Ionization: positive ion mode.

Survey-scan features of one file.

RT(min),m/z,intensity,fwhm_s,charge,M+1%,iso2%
14.66,747.613,8.1e0,10,-,-,-
14.66,509.437,6.1e0,10,-,-,-
14.66,100.228,3.4e0,7,-,-,-
14.67,140.980,1.3e1,5,-,-,-
14.67,527.475,5.1e0,7,-,-,-
14.69,100.962,1.0e1,15,-,-,-
14.69,439.414,5.4e0,13,-,-,-
14.71,241.895,1.6e1,8,-,-,-
14.71,297.097,1.5e1,17,-,-,-
14.71,102.097,1.1e1,22,-,-,-
14.71,498.436,6.1e0,7,-,-,-
14.76,199.191,8.1e0,11,-,-,-
14.76,172.998,6.1e0,17,-,-,-
14.78,133.984,1.8e1,11,-,-,-
14.78,352.336,1.2e1,12,-,-,-
14.78,540.486,9.1e0,8,-,-,-
14.79,183.979,6.2e0,9,-,-,-
14.81,141.967,1.6e1,8,-,-,-
14.83,187.933,1.0e1,9,-,-,-
14.84,153.135,1.1e1,20,-,-,-
14.84,392.320,8.1e0,11,-,-,-
14.84,595.195,6.1e0,8,-,-,-
14.84,730.595,5.1e0,11,-,-,-
14.88,484.414,1.3e1,7,-,-,-
14.88,715.222,1.2e1,9,-,-,-
14.90,659.534,8.2e0,12,-,-,-
14.93,482.427,1.4e1,7,-,-,-
14.93,244.896,7.1e0,7,-,-,-
14.93,553.472,5.1e0,9,-,-,-
14.93,225.004,4.1e0,6,-,-,-
14.93,116.968,4.1e0,8,-,-,-
14.95,450.363,3.0e0,6,-,-,-
14.96,542.462,6.8e0,9,-,-,-
14.96,377.332,5.1e0,8,-,-,-
14.98,102.093,1.3e1,7,-,-,-
14.98,176.966,8.1e0,11,-,-,-
15.00,137.971,1.0e1,8,-,-,-
15.00,760.616,7.1e0,6,-,-,-
15.01,408.391,9.0e0,12,-,-,-
15.01,100.314,5.1e0,8,-,-,-
15.01,648.611,3.0e0,8,-,-,-
15.03,715.242,1.2e1,7,-,-,-
15.03,181.933,5.1e0,10,-,-,-
15.05,108.915,1.2e1,7,-,-,-
15.05,528.456,1.1e1,9,-,-,-
15.05,440.385,9.1e0,9,-,-,-
15.05,136.029,6.1e0,8,-,-,-
15.05,281.070,6.1e0,8,-,-,-
15.05,383.245,4.1e0,7,-,-,-
15.07,128.041,1.2e1,13,-,-,-
15.07,153.139,1.1e1,7,-,-,-
15.07,102.137,8.1e0,4,-,-,-
15.08,171.161,1.5e1,9,-,-,-
15.08,149.032,1.2e1,19,-,-,-
15.08,536.197,1.1e1,12,-,-,-
15.08,790.623,7.1e0,5,-,-,-
15.10,172.997,1.3e1,8,-,-,-
15.10,179.082,9.3e0,10,-,-,-
15.10,112.974,9.1e0,6,-,-,-
15.10,133.938,8.1e0,9,-,-,-
15.10,410.369,6.1e0,10,-,-,-
15.10,180.978,6.1e0,8,-,-,-
15.12,112.525,1.2e1,9,-,-,-
15.12,659.563,8.2e0,5,-,-,-
15.12,236.183,8.1e0,18,-,-,-
15.12,391.827,6.1e0,10,-,-,-
15.13,144.988,1.2e1,6,-,-,-
15.13,297.110,1.0e1,9,-,-,-
15.13,100.371,5.1e0,11,-,-,-
15.15,224.000,1.7e1,8,-,-,-
15.15,758.626,1.4e1,6,-,-,-
15.15,716.598,1.1e1,9,-,-,-
15.15,336.343,9.1e0,8,-,-,-
15.15,185.999,6.1e0,9,-,-,-
15.17,438.407,1.0e1,13,-,-,-
15.17,279.179,8.1e0,17,-,-,-
15.17,100.578,6.8e0,6,-,-,-
15.18,284.926,1.5e1,5,-,-,-
15.18,114.968,9.1e0,4,-,-,-
15.18,228.209,7.1e0,6,-,-,-
15.20,927.291,1.7e1,14,-,-,-
15.20,274.912,5.1e0,7,-,-,-
15.22,509.426,5.1e0,10,-,-,-
15.22,356.849,5.1e0,11,-,-,-
15.22,748.624,4.1e0,5,-,-,-
15.24,143.002,1.3e1,9,-,-,-
15.25,482.439,1.6e1,8,-,-,-
15.25,108.523,1.5e1,17,-,-,-
15.25,716.239,1.0e1,11,-,-,-
15.25,146.988,8.1e0,9,-,-,-
15.27,102.100,1.4e1,7,-,-,-
15.27,119.968,1.3e1,9,-,-,-
15.29,119.963,1.0e1,7,-,-,-
15.29,105.965,7.1e0,9,-,-,-
15.29,690.531,6.1e0,9,-,-,-
15.29,556.496,5.1e0,14,-,-,-
15.29,618.732,5.1e0,7,-,-,-
15.30,615.519,1.2e1,22,-,-,-
15.30,335.294,9.1e0,28,-,-,-
15.30,575.434,5.1e0,6,-,-,-
15.30,364.363,4.1e0,11,-,-,-
15.32,391.305,1.7e1,11,-,-,-
15.32,746.590,1.4e1,11,-,-,-
15.32,106.913,1.0e1,26,-,-,-
15.32,452.417,7.1e0,9,-,-,-
15.32,813.224,6.1e0,5,-,-,-
15.32,102.015,6.1e0,23,-,-,-
15.32,124.092,5.1e0,7,-,-,-
15.32,185.931,5.1e0,8,-,-,-
15.32,102.132,5.1e0,11,-,-,-
15.34,484.406,1.0e1,7,-,-,-
15.35,401.306,1.0e1,4,-,-,-
15.35,791.264,7.7e0,5,-,-,-
15.35,628.548,6.1e0,9,-,-,-
15.35,101.146,4.5e0,11,-,-,-
15.37,100.086,6.1e0,13,-,-,-
15.39,519.181,1.0e1,11,-,-,-
15.39,443.365,1.0e1,10,-,-,-
15.41,100.966,1.6e1,12,-,-,-
15.41,102.514,1.3e1,42,-,-,-
15.41,408.381,9.1e0,8,-,-,-
15.41,313.919,8.6e0,10,-,-,-
15.41,153.137,8.1e0,13,-,-,-
15.42,118.969,4.1e0,10,-,-,-
15.44,135.978,1.7e1,5,-,-,-
15.44,659.555,1.1e1,9,-,-,-
15.44,438.403,1.1e1,9,-,-,-
15.44,465.404,9.1e0,5,-,-,-
15.44,270.295,8.1e0,6,-,-,-
15.46,468.406,9.1e0,10,-,-,-
15.47,171.160,1.4e1,23,-,-,-
15.47,137.974,1.3e1,5,-,-,-
15.47,394.380,8.1e0,6,-,-,-
15.49,111.527,1.7e1,11,-,-,-
15.49,758.606,1.2e1,7,-,-,-
15.49,143.002,9.1e0,20,-,-,-
15.49,747.623,6.1e0,7,-,-,-
15.49,512.462,6.1e0,11,-,-,-
15.49,177.063,4.6e0,10,-,-,-
15.49,813.223,4.1e0,10,-,-,-
15.51,468.406,9.1e0,10,-,-,-
15.51,437.375,4.1e0,9,-,-,-
15.53,284.937,1.5e1,4,-,-,-
15.53,187.935,8.1e0,14,-,-,-
15.53,122.089,5.1e0,7,-,-,-
15.54,108.917,1.3e1,7,-,-,-
15.54,228.210,1.2e1,8,-,-,-
15.56,539.191,7.1e0,9,-,-,-
15.58,103.091,7.7e0,9,-,-,-
15.58,410.366,6.1e0,14,-,-,-
15.59,112.095,5.1e0,17,-,-,-
15.59,102.016,4.1e0,8,-,-,-
15.61,246.891,1.1e1,10,-,-,-
15.61,539.191,7.1e0,9,-,-,-
15.61,454.395,5.1e0,5,-,-,-
15.61,282.064,4.1e0,5,-,-,-
15.63,291.271,1.0e1,9,-,-,-
15.63,687.239,7.1e0,9,-,-,-
15.63,135.934,4.1e0,7,-,-,-
15.64,575.439,6.1e0,8,-,-,-
15.64,686.256,5.1e0,7,-,-,-
15.64,103.078,4.1e0,7,-,-,-
15.64,556.453,3.9e0,7,-,-,-
15.66,835.259,3.0e0,12,-,-,-
15.68,108.913,1.0e1,6,-,-,-
15.68,340.366,1.0e1,10,-,-,-
15.68,572.477,8.1e0,8,-,-,-
15.70,424.394,1.1e1,10,-,-,-
15.70,619.473,7.1e0,11,-,-,-
15.70,483.837,6.1e0,11,-,-,-
15.71,111.527,1.8e1,6,-,-,-
15.71,113.971,1.3e1,14,-,-,-
15.73,284.924,1.6e1,8,-,-,-
15.73,758.603,1.0e1,7,-,-,-
15.73,483.442,6.1e0,8,-,-,-
15.73,349.310,6.1e0,9,-,-,-
15.75,241.906,7.1e0,8,-,-,-
15.75,791.264,6.1e0,7,-,-,-
15.76,615.535,1.0e1,13,-,-,-
15.76,270.298,9.1e0,9,-,-,-
15.78,716.242,1.4e1,9,-,-,-
15.78,571.496,1.1e1,13,-,-,-
15.78,171.162,1.1e1,12,-,-,-
15.78,100.971,9.1e0,9,-,-,-
15.80,496.436,9.1e0,9,-,-,-
15.80,378.361,5.1e0,7,-,-,-
15.80,612.547,3.0e0,7,-,-,-
15.81,186.997,1.2e1,6,-,-,-
15.83,153.135,8.1e0,7,-,-,-
15.85,658.545,1.7e1,10,-,-,-
15.85,102.512,6.1e0,10,-,-,-
15.85,124.094,5.6e0,9,-,-,-
15.87,228.205,1.7e1,8,-,-,-
15.88,136.031,1.0e1,11,-,-,-
15.88,405.940,7.1e0,7,-,-,-
15.90,141.992,6.1e0,9,-,-,-
15.92,106.914,1.4e1,34,-,-,-
15.92,184.993,1.2e1,11,-,-,-
15.92,684.236,8.1e0,10,-,-,-
15.92,297.252,4.1e0,9,-,-,-
15.93,610.228,1.6e1,7,-,-,-
15.93,108.913,1.4e1,9,-,-,-
15.93,103.962,1.4e1,9,-,-,-
15.93,105.965,5.1e0,12,-,-,-
15.93,112.090,3.0e0,8,-,-,-
15.95,352.335,1.0e1,7,-,-,-
15.95,146.992,9.1e0,12,-,-,-
15.95,571.499,8.1e0,18,-,-,-
15.95,392.314,8.1e0,6,-,-,-
15.95,498.423,8.1e0,6,-,-,-
15.95,377.340,7.1e0,6,-,-,-
15.95,454.416,6.1e0,11,-,-,-
15.98,236.179,1.1e1,5,-,-,-
15.98,363.275,9.1e0,9,-,-,-
16.00,172.997,1.0e1,17,-,-,-
16.00,927.294,7.1e0,8,-,-,-
16.00,153.133,4.1e0,10,-,-,-
16.02,149.031,1.2e1,15,-,-,-
16.02,354.326,5.1e0,9,-,-,-
16.04,144.989,1.5e1,23,-,-,-
16.04,445.342,8.1e0,9,-,-,-
16.05,410.366,8.5e0,11,-,-,-
16.05,124.090,7.1e0,10,-,-,-
16.07,427.404,1.5e1,7,-,-,-
16.07,715.246,8.1e0,7,-,-,-
16.07,496.450,5.1e0,12,-,-,-
16.07,345.838,3.0e0,6,-,-,-
16.09,440.376,1.4e1,8,-,-,-
16.09,396.351,1.0e1,8,-,-,-
16.09,133.984,1.0e1,11,-,-,-
16.09,468.423,8.1e0,5,-,-,-
16.09,103.094,5.1e0,8,-,-,-
16.09,187.144,4.1e0,6,-,-,-
16.10,101.014,8.8e0,10,-,-,-
16.10,444.364,6.1e0,5,-,-,-
16.10,354.315,4.1e0,9,-,-,-
16.10,111.099,2.0e0,8,-,-,-
16.12,184.996,1.3e1,4,-,-,-
16.12,117.968,1.2e1,10,-,-,-
16.12,352.340,1.1e1,16,-,-,-
16.12,421.369,3.0e0,7,-,-,-
16.14,124.093,9.1e0,5,-,-,-
16.14,534.181,3.0e0,7,-,-,-
16.14,194.126,2.0e0,8,-,-,-
16.15,339.358,1.5e1,7,-,-,-
16.15,217.117,5.1e0,7,-,-,-
16.15,205.095,4.1e0,11,-,-,-
16.17,136.030,1.3e1,10,-,-,-
16.17,138.985,8.1e0,5,-,-,-
16.19,282.295,1.6e1,10,-,-,-
16.19,108.915,1.6e1,32,-,-,-
16.19,142.107,1.2e1,12,-,-,-
16.21,145.964,1.2e1,24,-,-,-
16.21,139.994,6.9e0,7,-,-,-
16.21,449.361,2.0e0,10,-,-,-
16.24,459.364,2.0e0,9,-,-,-
16.26,526.459,1.2e1,14,-,-,-
16.26,715.234,8.1e0,7,-,-,-
16.26,146.991,6.1e0,5,-,-,-
16.26,281.070,5.1e0,5,-,-,-
16.27,112.097,5.2e0,6,-,-,-
16.27,447.361,4.8e0,8,-,-,-
16.27,143.004,4.1e0,12,-,-,-
16.29,141.006,8.2e0,12,-,-,-
16.29,102.514,5.1e0,8,-,-,-
16.29,103.099,4.1e0,12,-,-,-
16.31,171.157,1.5e1,18,-,-,-
16.32,371.116,4.1e0,8,-,-,-
16.34,111.024,1.6e1,9,-,-,-
16.34,570.491,1.3e1,5,-,-,-
16.34,188.969,2.0e0,11,-,-,-
16.36,106.912,1.2e1,4,-,-,-
16.36,225.161,4.1e0,8,-,-,-
16.38,149.037,1.4e1,9,-,-,-
16.38,184.995,1.1e1,8,-,-,-
16.38,104.079,3.0e0,4,-,-,-
16.39,101.513,5.1e0,11,-,-,-
16.39,101.642,2.0e0,10,-,-,-
16.41,291.269,8.1e0,8,-,-,-
16.41,392.310,8.1e0,7,-,-,-
16.41,297.100,5.1e0,7,-,-,-
16.41,133.980,3.0e0,9,-,-,-
16.41,217.110,2.0e0,10,-,-,-
16.44,100.088,7.1e0,11,-,-,-
16.44,124.093,6.1e0,9,-,-,-
16.44,122.091,4.1e0,10,-,-,-
16.46,103.090,1.1e1,5,-,-,-
16.46,271.293,8.1e0,11,-,-,-
16.46,614.536,7.1e0,8,-,-,-
16.48,115.971,1.1e1,11,-,-,-
16.49,136.026,9.1e0,7,-,-,-
16.49,117.962,4.5e0,4,-,-,-
16.51,142.108,1.5e1,14,-,-,-
16.53,120.062,6.1e0,11,-,-,-
16.53,139.998,4.1e0,19,-,-,-
16.55,138.988,6.9e0,13,-,-,-
16.55,153.138,4.1e0,5,-,-,-
16.55,600.527,3.0e0,13,-,-,-
16.55,702.598,2.0e0,5,-,-,-
16.56,102.135,1.2e1,28,-,-,-
16.56,536.201,1.0e1,4,-,-,-
16.60,171.161,1.4e1,12,-,-,-
16.61,170.104,1.6e1,12,-,-,-
16.63,146.988,1.2e1,18,-,-,-
16.71,245.889,3.0e0,7,-,-,-
16.75,103.964,1.3e1,6,-,-,-
16.75,112.024,3.0e0,9,-,-,-
16.75,125.114,2.0e0,11,-,-,-
16.77,335.302,5.1e0,8,-,-,-
16.77,108.092,4.1e0,9,-,-,-
16.77,136.033,3.0e0,6,-,-,-
16.78,103.961,1.3e1,11,-,-,-
16.78,105.962,6.8e0,7,-,-,-
16.82,103.093,7.1e0,10,-,-,-
16.83,170.109,8.2e0,10,-,-,-
16.89,217.117,6.1e0,6,-,-,-
16.92,142.102,7.1e0,10,-,-,-
16.92,614.207,6.1e0,11,-,-,-
16.92,141.001,4.1e0,11,-,-,-
16.94,124.097,6.1e0,13,-,-,-
16.94,143.969,6.1e0,8,-,-,-
16.95,613.228,6.1e0,5,-,-,-
16.97,236.984,7.1e0,5,-,-,-
16.97,199.187,5.1e0,6,-,-,-
17.04,105.961,7.1e0,16,-,-,-
17.04,540.181,5.1e0,6,-,-,-
17.07,526.446,5.5e0,17,-,-,-
17.07,199.199,5.1e0,7,-,-,-
17.07,236.185,4.1e0,6,-,-,-
17.09,102.136,1.5e1,21,-,-,-
17.09,171.159,6.1e0,11,-,-,-
17.11,146.992,1.1e1,10,-,-,-
17.11,108.911,8.1e0,29,-,-,-
17.12,136.030,6.1e0,6,-,-,-
17.12,612.212,5.1e0,10,-,-,-
17.14,100.018,3.0e0,9,-,-,-
17.14,124.093,3.0e0,6,-,-,-
17.16,103.964,1.7e1,22,-,-,-
17.17,103.097,7.1e0,11,-,-,-
17.21,484.412,4.1e0,9,-,-,-
17.23,143.967,4.1e0,5,-,-,-
17.28,338.367,1.1e1,8,-,-,-
17.38,106.914,1.2e1,7,-,-,-
17.40,236.975,1.3e1,9,-,-,-
17.40,149.033,2.0e0,16,-,-,-
17.43,526.459,4.1e0,5,-,-,-
17.46,440.385,7.1e0,8,-,-,-
17.46,243.897,5.1e0,10,-,-,-
17.50,111.024,3.0e0,21,-,-,-
17.50,122.062,3.0e0,6,-,-,-
17.51,228.214,6.1e0,10,-,-,-
17.51,195.136,4.1e0,9,-,-,-
17.53,103.960,1.2e1,7,-,-,-
17.53,108.911,7.1e0,7,-,-,-
17.53,171.166,3.0e0,8,-,-,-
17.55,236.979,1.3e1,10,-,-,-
17.58,146.995,5.1e0,11,-,-,-
17.58,484.414,5.1e0,11,-,-,-
17.60,108.085,5.1e0,6,-,-,-
17.62,113.076,3.0e0,7,-,-,-
17.63,124.096,1.1e1,9,-,-,-
17.63,103.134,4.1e0,7,-,-,-
17.65,108.089,7.1e0,5,-,-,-
17.65,173.094,4.1e0,4,-,-,-
17.67,684.239,1.8e1,5,-,-,-
17.68,687.230,6.1e0,7,-,-,-
17.70,712.265,1.0e1,9,-,-,-
17.70,443.359,8.1e0,7,-,-,-
17.72,487.382,6.2e0,8,-,-,-
17.74,229.154,8.1e0,10,-,-,-
17.87,163.955,1.7e1,15,-,-,-
17.94,308.906,1.8e1,12,-,-,-
17.94,102.513,1.0e1,13,-,-,-
17.96,367.813,1.8e1,6,-,-,-
17.96,201.023,1.7e1,7,-,-,-
17.96,165.997,1.5e1,8,-,-,-
17.99,710.588,1.6e1,8,-,-,-
17.99,472.727,1.4e1,7,-,-,-
18.01,622.633,1.7e1,5,-,-,-
18.01,681.585,1.4e1,4,-,-,-
18.02,376.792,1.2e1,12,-,-,-
18.02,129.963,1.0e1,8,-,-,-
18.02,831.503,9.1e0,10,-,-,-
18.06,826.490,1.2e1,9,-,-,-
18.08,548.670,1.6e1,12,-,-,-
18.09,399.772,1.7e1,6,-,-,-
18.09,475.720,1.5e1,12,-,-,-
18.09,716.586,1.3e1,8,-,-,-
18.09,854.462,1.0e1,8,-,-,-
18.14,291.899,1.8e1,9,-,-,-
18.16,399.763,1.5e1,11,-,-,-
18.18,741.576,1.4e1,5,-,-,-
18.21,386.862,1.7e1,8,-,-,-
18.21,396.785,1.4e1,6,-,-,-
18.21,543.658,1.2e1,8,-,-,-
18.21,433.778,1.0e1,13,-,-,-
18.23,101.015,1.4e1,5,-,-,-
18.23,293.894,1.4e1,8,-,-,-
18.23,263.843,1.3e1,9,-,-,-
18.23,236.956,1.3e1,6,-,-,-
